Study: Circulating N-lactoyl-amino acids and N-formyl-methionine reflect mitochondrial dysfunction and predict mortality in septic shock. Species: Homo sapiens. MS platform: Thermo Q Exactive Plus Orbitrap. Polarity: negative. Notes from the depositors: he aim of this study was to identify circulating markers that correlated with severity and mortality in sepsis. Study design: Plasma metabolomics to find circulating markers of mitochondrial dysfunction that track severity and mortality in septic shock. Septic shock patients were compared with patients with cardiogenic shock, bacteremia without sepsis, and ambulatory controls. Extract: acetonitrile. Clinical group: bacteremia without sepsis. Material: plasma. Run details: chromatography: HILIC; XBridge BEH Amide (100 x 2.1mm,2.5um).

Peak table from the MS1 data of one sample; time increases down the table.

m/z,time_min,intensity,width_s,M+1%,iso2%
158.989,5.36,4.1e5,5,-,-
329.109,5.36,4.0e5,7,-,-
160.062,5.36,2.9e5,5,-,-
389.085,5.38,2.3e5,5,-,-
92.026,5.38,8.3e4,31,-,-
156.024,5.38,7.6e4,6,-,-
311.098,5.38,6.5e4,6,-,-
272.098,5.41,7.0e5,4,-,-
269.088,5.41,6.0e5,4,-,-
275.108,5.41,3.6e5,7,-,-
225.062,5.41,3.2e5,6,-,-
84.009,5.41,2.5e5,5,-,-
231.082,5.41,1.7e5,7,-,-
254.891,5.41,7.3e4,7,-,-
196.983,5.41,5.2e4,5,-,-
435.031,5.43,2.6e5,8,-,-
441.051,5.43,1.6e5,6,-,-
244.113,5.43,1.5e5,7,-,-
294.960,5.43,1.1e5,16,-,-
546.823,5.43,8.5e4,16,-,-
95.986,5.43,7.3e4,5,-,-
134.047,5.43,6.8e4,12,-,-
472.987,5.43,5.0e4,4,-,-
343.074,5.44,6.3e5,6,-,-
187.001,5.44,4.4e5,13,-,-
277.033,5.44,2.8e5,6,-,-
168.991,5.44,2.8e5,6,-,-
156.967,5.44,1.8e5,12,-,-
217.012,5.44,1.7e5,6,-,-
283.053,5.44,1.6e5,5,-,-
214.049,5.44,1.5e5,13,-,-
200.033,5.44,1.2e5,5,-,-
221.025,5.44,7.1e4,6,-,-
215.015,5.44,6.6e4,4,-,-
296.919,5.44,6.6e4,12,-,-
212.033,5.44,5.7e4,5,-,-
134.036,5.44,5.1e4,8,-,-
238.994,5.46,4.7e5,12,-,-
338.929,5.46,3.8e5,10,-,-
190.011,5.46,3.4e5,7,-,-
